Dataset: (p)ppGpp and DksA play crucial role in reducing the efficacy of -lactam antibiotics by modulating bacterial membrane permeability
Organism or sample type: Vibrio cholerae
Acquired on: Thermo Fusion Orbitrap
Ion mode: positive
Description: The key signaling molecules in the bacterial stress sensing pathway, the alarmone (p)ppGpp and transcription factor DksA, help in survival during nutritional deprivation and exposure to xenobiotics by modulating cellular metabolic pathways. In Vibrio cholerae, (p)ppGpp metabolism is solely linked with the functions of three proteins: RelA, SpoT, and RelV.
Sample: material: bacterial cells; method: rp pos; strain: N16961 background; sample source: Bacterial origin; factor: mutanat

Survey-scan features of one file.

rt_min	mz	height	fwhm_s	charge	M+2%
10.23	513.3189	2.3e4	9	-	-
10.23	517.2798	2.2e4	7	-	-
10.23	214.2166	1.9e4	11	-	-
10.23	297.0825	1.7e4	37	-	-
10.23	303.1956	1.5e4	48	-	-
10.23	317.2115	1.5e4	30	-	-
10.23	155.1067	1.2e4	55	-	-
10.23	569.5697	9.8e3	25	-	-
10.23	403.1277	9.6e3	44	-	-
10.26	307.2269	3.3e4	12	-	-
10.26	663.4782	3.2e4	39	-	-
10.26	243.1355	1.9e4	7	-	-
10.26	527.4029	1.4e4	14	-	-
10.26	434.3606	1.3e4	9	-	-
10.26	325.1774	1.1e4	21	-	-
10.29	772.5187	4.3e4	53	-	-
10.29	327.2894	2.5e4	7	-	-
10.29	316.3092	2.3e4	16	-	-
10.29	539.2616	2.1e4	9	-	-
10.29	389.1118	2.1e4	9	-	-
10.29	660.4600	1.9e4	23	-	-
10.29	411.0940	1.8e4	12	-	-
10.29	579.5255	1.6e4	34	-	-
10.29	273.1851	1.0e4	18	-	-
10.32	556.5299	3.8e4	18	1	-
10.32	195.1743	3.2e4	9	-	-
10.32	375.2869	2.9e4	7	-	-
10.32	417.1395	2.9e4	11	-	-
10.32	586.5409	2.4e4	43	1	-
10.32	289.2163	2.2e4	21	-	-
10.32	510.3453	1.7e4	11	-	-
10.32	532.3586	1.5e4	11	-	-
10.32	285.1853	1.1e4	7	-	-
10.32	247.2268	1.0e4	14	-	-
10.35	269.2114	3.4e4	9	-	-
10.35	475.2971	3.0e4	12	-	-
10.35	507.8677	2.5e4	12	-	-
10.35	313.2347	2.4e4	12	-	-
10.35	401.1669	2.3e4	9	-	-
10.35	295.2251	1.7e4	11	-	-
10.38	401.2874	4.1e4	9	-	-
10.38	445.3137	3.7e4	7	-	-
10.38	357.2607	3.1e4	9	-	-
10.38	440.3583	2.6e4	11	-	-
10.38	396.3323	1.8e4	14	-	-
10.38	646.4525	1.6e4	28	-	-
10.38	488.3322	1.6e4	9	-	-
10.38	785.4635	1.6e4	51	-	-
10.38	267.0327	1.3e4	81	-	-
10.38	790.4315	1.1e4	12	-	-
10.38	140.9525	8.9e3	19	-	-
10.38	214.1131	8.7e3	11	-	-
10.41	300.2898	4.9e4	11	-	-
10.41	550.4465	4.5e4	7	-	-
10.41	744.5537	4.5e4	64	1	-
10.41	528.4108	4.2e4	7	-	-
10.41	572.4367	3.8e4	9	-	-
10.41	621.4185	3.5e4	7	-	-
10.41	616.4632	3.5e4	9	-	-
10.41	484.3845	3.4e4	9	-	-
10.41	660.4895	3.2e4	7	-	-
10.41	732.5548	3.2e4	41	1	-
10.41	489.3401	2.8e4	9	-	-
10.41	577.3923	2.8e4	9	-	-
10.41	451.8050	2.6e4	9	-	-
10.41	533.3660	2.6e4	9	-	-
10.41	651.5673	2.5e4	21	-	-
10.41	485.8541	2.3e4	11	-	-
10.41	277.2165	1.7e4	25	-	-
10.41	273.2213	1.3e4	7	-	-
10.41	592.4998	1.1e4	37	-	-
10.41	209.1900	9.7e3	19	-	-
10.44	315.1932	3.5e4	5	-	-
10.44	386.7326	3.4e4	35	2	-
10.44	395.2404	3.1e4	9	-	-
10.44	669.4467	3.0e4	39	1	-
10.44	390.2849	2.2e4	12	-	-
10.44	359.7198	2.1e4	14	-	-
10.44	374.3630	2.0e4	7	-	-
10.44	587.4649	1.6e4	34	-	-
10.44	233.1901	1.1e4	12	-	-
10.44	734.5325	8.6e3	11	-	-
10.47	370.7577	4.7e4	32	-	-
10.47	312.3261	4.4e4	11	-	-
10.47	427.3782	4.2e4	19	1	-
10.47	312.3625	3.9e4	9	-	-
10.47	449.3601	3.7e4	14	-	-
10.47	150.1125	3.4e4	111	-	-
10.47	355.2845	2.7e4	16	-	-
10.47	282.2792	2.2e4	11	-	-
10.47	582.5091	1.8e4	35	-	-
10.47	723.4941	1.6e4	16	2	-
10.47	444.4049	1.6e4	11	-	-
10.47	538.5386	1.5e4	34	-	-
10.47	463.8412	1.4e4	7	-	-
10.47	548.4757	1.3e4	25	-	-
10.47	197.1536	1.1e4	34	-	-
10.47	731.4812	1.1e4	18	-	-
10.50	554.5507	4.1e4	19	1	-
10.50	538.5194	2.2e4	21	-	-
10.50	373.2185	1.8e4	27	-	-
10.50	709.4792	1.7e4	35	2	-
10.50	824.5222	1.6e4	39	-	-
10.50	652.5707	1.0e4	12	-	-
10.53	245.6157	4.6e4	5	-	-
10.53	281.2476	4.5e4	9	-	-
10.53	903.5466	3.7e4	9	-	-
10.53	590.3652	2.0e4	9	2	-
10.53	422.3030	1.8e4	7	-	-
10.53	337.2350	1.6e4	9	-	-
10.53	517.4209	1.6e4	9	-	-
10.56	429.4051	4.4e4	11	1	-
10.56	457.4363	2.5e4	11	-	-
10.56	714.4944	2.2e4	41	-	-
10.56	414.4304	1.7e4	12	-	-
10.56	390.3215	1.5e4	9	-	-
10.59	287.2006	4.1e4	14	-	-
10.59	752.5163	4.1e4	7	-	-
10.59	393.2975	1.6e4	39	-	-
10.62	447.3468	3.9e4	18	1	-
10.62	537.5353	3.7e4	39	-	-
10.62	431.1550	3.4e4	9	-	-
10.62	469.3289	2.9e4	12	-	-
10.62	319.2242	2.9e4	14	-	-
10.62	360.3238	2.4e4	57	-	-
10.62	415.1827	2.4e4	12	-	-
10.62	559.5174	2.0e4	27	-	-
10.62	413.2664	1.9e4	67	-	-
10.62	590.4838	1.9e4	50	-	-
10.62	330.2099	1.9e4	9	-	-
10.62	528.4988	1.7e4	11	-	-
10.62	184.0580	1.1e4	7	-	-
10.62	130.1591	9.5e3	30	-	-
10.65	369.2313	2.4e4	7	-	-
10.65	292.2846	2.4e4	73	-	-
10.65	786.4354	1.9e4	9	-	-
10.65	434.2670	1.8e4	11	-	-
10.65	506.8665	1.8e4	9	-	-
10.65	371.2243	1.7e4	7	-	-
10.65	401.1671	1.2e4	9	-	-
10.65	425.3628	1.1e4	16	-	-
10.65	433.1553	9.6e3	7	-	-
10.65	468.4774	9.1e3	9	-	-
10.68	531.4078	4.2e4	18	1	-
10.68	650.4759	4.0e4	21	1	-
10.68	344.3160	3.3e4	5	-	-
10.68	253.2164	3.2e4	7	-	-
10.68	553.3896	3.1e4	16	-	-
10.68	431.1788	2.8e4	14	-	-
10.68	575.4898	2.7e4	7	-	-
10.68	580.4445	2.1e4	9	-	-
10.68	373.0982	1.0e4	23	-	-
10.71	307.1904	3.6e4	9	-	-
10.71	329.1724	3.5e4	7	-	-
10.71	195.1743	9.3e3	19	-	-
10.74	433.3525	4.3e4	9	-	-
10.74	319.2844	3.8e4	11	-	-
10.74	668.5020	1.6e4	21	-	-
10.74	74.0602	9.0e3	27	-	-
10.74	105.0398	8.1e3	18	-	-
10.74	708.4548	7.1e3	12	-	-
10.77	427.2906	4.7e4	7	-	-
10.77	423.2412	4.7e4	7	-	-
10.77	323.2193	2.8e4	9	-	-
10.77	445.2231	2.7e4	7	-	-
10.77	275.2002	2.7e4	12	-	-
10.77	438.5033	2.5e4	14	-	-
10.77	530.8769	2.3e4	7	-	-
10.77	763.5232	1.4e4	7	-	-
10.77	704.4566	1.0e4	19	2	-
10.80	526.5196	4.3e4	14	1	-
10.80	447.2507	2.2e4	14	-	-
10.80	556.5301	1.2e4	7	-	-
10.80	716.4574	1.1e4	11	-	-
10.80	237.2213	9.7e3	14	-	-
10.83	323.2557	4.3e4	11	-	-
10.83	687.9785	1.6e4	14	1	-
10.83	675.4745	1.4e4	9	2	-
10.83	707.9682	1.1e4	9	-	-
10.85	200.2009	3.8e4	7	-	-
10.85	695.4647	3.4e4	14	2	-
10.85	683.4641	3.3e4	19	2	-
10.85	371.7089	3.0e4	14	2	-
10.85	703.4509	1.8e4	16	2	-
10.85	485.2892	1.6e4	18	-	-
10.85	352.7392	1.4e4	18	-	-
10.85	316.2847	1.4e4	19	-	-
10.85	710.9905	1.1e4	14	-	-
10.85	343.7339	9.9e3	12	-	-
10.85	136.0216	9.9e3	25	-	-
10.85	277.2165	9.6e3	11	-	-
10.88	414.3214	3.1e4	9	-	-
10.88	282.2792	3.0e4	11	-	-
10.88	359.7089	2.8e4	23	2	-
10.88	350.2665	1.9e4	7	-	-
10.88	764.4164	1.7e4	19	-	-
10.88	697.4769	9.7e3	14	-	-
10.91	458.3475	5.0e4	9	-	-
10.91	683.4340	4.8e4	7	-	-
10.91	702.5073	4.7e4	25	1	-
10.91	466.2929	4.1e4	7	-	-
10.91	727.4606	3.8e4	7	1	-
10.91	723.5078	3.8e4	20	-	-
10.91	766.5313	3.7e4	9	-	-
10.91	608.4289	3.4e4	9	-	-
10.91	529.3734	2.5e4	7	-	-
10.91	573.3999	2.1e4	7	-	-
10.91	485.3473	2.1e4	7	-	-
10.91	676.4807	1.3e4	16	-	-
10.91	668.6563	1.0e4	21	-	-
10.94	365.7387	1.8e4	14	-	-
10.94	283.2031	1.0e4	7	-	-
10.94	383.3156	1.0e4	7	-	-
10.97	610.5404	4.0e4	35	1	-
10.97	429.1984	2.4e4	7	-	-
10.97	445.1706	2.2e4	9	-	-
10.97	351.2506	1.9e4	11	-	-
10.97	567.4985	1.7e4	51	-	-
11.00	714.5058	4.3e4	14	1	-
11.00	363.3105	3.8e4	14	-	-
11.00	380.3370	3.8e4	7	-	-
11.00	186.0042	3.0e4	12	-	-
11.00	759.4481	1.9e4	16	-	-
11.00	752.5215	1.3e4	30	-	-
11.00	378.2401	1.2e4	12	-	-
11.00	223.2057	9.3e3	21	-	-
11.03	450.3188	4.7e4	7	-	-
11.03	693.4762	4.1e4	9	-	-
11.03	376.1742	4.1e4	12	-	-
11.03	583.4416	3.8e4	9	-	-
11.03	407.3370	3.5e4	9	-	-
11.03	168.9800	2.0e4	110	-	-
11.03	606.3764	1.8e4	7	-	-
11.03	671.4942	1.8e4	7	-	-
11.03	616.4997	1.5e4	44	-	-
11.03	588.5017	1.2e4	27	-	-
11.03	273.2214	1.1e4	28	-	-
11.06	627.4675	3.3e4	9	-	-
11.06	614.5720	3.1e4	11	-	-
11.09	494.5659	4.7e4	19	1	-
11.09	524.4756	4.7e4	69	1	-
11.09	772.5845	1.6e4	27	-	-
11.09	372.2932	1.5e4	11	-	-
11.09	97.1013	1.3e4	43	-	-
11.09	593.5145	9.3e3	20	-	-
11.12	723.0386	3.9e4	7	-	-
11.12	615.4964	3.1e4	21	-	-
11.12	560.4705	1.5e4	21	-	-
11.15	339.2895	3.2e4	21	-	-
11.15	321.3154	2.8e4	7	-	-
11.15	712.5114	2.4e4	19	-	-
11.19	377.7386	4.6e4	12	-	-
11.19	319.2848	2.9e4	9	-	-
11.19	528.4991	2.7e4	12	-	-
11.19	336.3112	2.7e4	11	-	-
11.19	369.7498	1.5e4	37	-	-
11.21	604.3819	5.0e4	7	-	-
11.21	414.3580	1.8e4	11	-	-
11.21	736.8427	8.1e3	7	-	-
11.21	125.9863	7.3e3	10	-	-
11.24	582.5824	3.0e4	18	1	-
11.24	495.4411	1.5e4	9	-	-
11.24	233.1149	7.1e3	9	-	-
11.27	337.7072	4.8e4	12	-	-
11.27	678.4709	3.0e4	23	1	-
11.27	283.2031	2.2e4	7	-	-
11.27	107.0704	8.2e3	23	-	-
11.30	540.6883	1.0e4	12	-	-
11.33	702.5353	4.3e4	11	-	-
11.33	496.3846	3.7e4	9	-	-
11.33	540.4112	3.4e4	9	-	-
11.33	707.4907	3.2e4	11	1	-
11.33	501.3397	3.0e4	9	-	-
11.33	363.1966	2.7e4	16	-	-
11.33	545.3659	2.4e4	7	-	-
11.33	751.5180	2.0e4	14	-	-
11.33	350.3265	1.8e4	9	-	-
11.33	682.4567	1.4e4	16	2	-
11.33	790.5873	1.2e4	11	-	-
11.33	510.4883	1.1e4	7	-	-
11.33	386.3993	1.1e4	7	-	-
11.33	642.4857	9.5e3	9	-	-
11.33	406.7892	8.7e3	7	-	-
11.36	404.3736	4.3e4	9	-	-
11.36	413.2875	4.2e4	9	-	-
11.36	387.3470	3.8e4	7	-	-
11.36	457.3136	3.7e4	7	-	-
11.36	597.4576	3.6e4	11	-	-
11.36	355.2819	3.4e4	14	-	-
11.36	408.3321	3.1e4	9	-	-
11.36	452.3583	3.0e4	7	-	-
11.36	179.0703	2.1e4	14	-	-
11.36	333.3000	1.2e4	26	-	-
11.36	385.1785	1.2e4	12	-	-
11.36	708.4733	1.2e4	23	2	-
11.36	480.5505	1.1e4	12	-	-
11.36	565.4825	8.8e3	24	-	-
11.36	749.5150	8.7e3	12	-	-
11.39	701.4924	4.0e4	20	2	-
11.39	291.1956	3.2e4	11	-	-
11.39	695.3547	2.9e4	12	-	-
11.39	685.7102	2.8e4	14	-	-
11.39	717.9672	2.4e4	16	2	-
11.39	690.2828	1.5e4	12	-	-
11.39	586.4676	1.5e4	7	-	-
11.39	299.2009	1.2e4	9	-	-
11.39	696.3671	1.2e4	14	-	-
11.39	686.7035	1.1e4	14	-	-
11.39	795.5456	1.1e4	9	-	-
11.42	378.3348	2.8e4	7	-	-
11.42	790.4307	1.0e4	16	-	-
11.44	625.5519	4.2e4	14	1	-
11.44	498.4883	3.7e4	11	1	-
11.44	410.4721	2.2e4	11	-	-
11.44	690.7303	1.7e4	21	-	-
11.44	356.3160	1.7e4	9	-	-
11.44	357.7403	1.3e4	26	2	-
11.44	285.2214	1.3e4	23	-	-
11.44	472.8353	1.2e4	21	-	-
11.44	351.2507	1.1e4	9	-	-
11.44	175.9852	7.6e3	16	-	-
11.44	271.2268	7.5e3	14	-	-
11.47	521.8804	3.9e4	5	2	-
11.47	537.8552	2.8e4	5	-	-
11.47	368.4251	1.8e4	18	-	-
11.47	357.7457	1.8e4	24	-	-
11.47	690.2760	1.1e4	21	-	-
11.47	732.5160	1.0e4	21	-	-
11.50	675.4230	5.0e4	9	1	-
11.50	427.2516	3.0e4	9	-	-
11.50	467.2441	2.4e4	9	-	-
11.50	437.2663	2.0e4	7	-	-
11.50	653.4423	1.4e4	12	-	-
11.50	583.5125	1.1e4	26	-	-
11.50	223.2056	6.5e3	16	-	-
11.53	475.2820	4.7e4	9	-	-
11.53	289.2738	1.2e4	69	-	-
11.53	136.0216	1.0e4	26	-	-
11.53	317.1411	7.9e3	26	-	-
11.53	74.0602	7.3e3	11	-	-
11.53	105.0398	7.2e3	21	-	-
11.56	774.4583	1.7e4	16	-	-
11.56	725.4784	1.6e4	25	2	-
11.56	731.4808	1.3e4	11	-	-
11.56	447.3465	1.1e4	16	-	-
11.56	715.5017	1.0e4	21	-	-
11.56	285.1912	8.9e3	26	-	-
11.56	293.1748	8.7e3	16	-	-
11.59	764.5435	4.8e4	27	1	-
11.59	722.4878	4.7e4	7	2	-
11.59	766.5594	3.7e4	12	-	-
11.59	695.4856	2.9e4	28	-	-
11.59	582.5090	2.7e4	39	-	-
11.59	720.4896	2.7e4	25	-	-
11.59	275.2370	2.4e4	25	-	-
11.59	370.2511	2.3e4	9	-	-
11.59	674.4842	1.9e4	27	-	-
11.59	385.7246	1.3e4	11	-	-
11.59	310.2070	1.3e4	28	-	-
11.59	610.6132	1.1e4	9	-	-
11.59	142.9494	7.5e3	11	-	-
11.59	94.0652	7.3e3	25	-	-
11.62	771.5151	4.9e4	14	1	-
11.62	663.4537	4.5e4	23	1	-
11.62	551.5044	4.3e4	27	1	-
11.62	587.4646	3.4e4	20	-	-
11.62	685.4355	3.2e4	18	1	-
11.62	737.9848	2.0e4	7	-	-
11.62	565.5667	1.9e4	21	-	-
11.62	371.2590	1.4e4	12	-	-
11.62	245.0507	1.4e4	145	-	-
11.62	589.4807	1.4e4	27	-	-
11.62	695.4632	1.2e4	34	-	-
11.62	797.5305	1.1e4	11	-	-
11.62	259.0664	9.6e3	7	-	-
11.65	406.3294	4.9e4	18	-	-
11.65	547.4584	4.0e4	9	-	-
11.65	921.7729	2.3e4	14	-	-
11.65	640.6239	1.7e4	16	-	-
11.65	615.4963	1.7e4	25	-	-
11.65	69.0700	1.7e4	69	-	-
11.65	399.3472	1.4e4	16	-	-
11.68	673.4804	4.9e4	30	-	-
11.68	578.5226	4.7e4	25	-	-
11.68	701.5357	4.7e4	7	2	-
11.68	860.1462	3.8e4	5	-	-
11.68	901.6409	3.4e4	9	2	-
11.68	530.4314	3.3e4	7	-	-
11.68	904.1293	3.0e4	9	-	-
11.68	761.4864	2.7e4	9	-	-
11.68	704.4858	2.7e4	14	1	-
11.68	888.6316	2.7e4	9	-	-
11.68	887.6266	2.7e4	9	-	-
11.68	763.4866	2.5e4	7	-	-
11.68	603.5346	2.4e4	19	-	-
11.68	732.5547	2.2e4	27	1	-
11.68	418.3529	2.1e4	7	-	-
11.68	706.5286	2.0e4	16	-	-
11.68	775.5487	1.4e4	23	-	-
11.68	774.5278	1.4e4	14	-	-
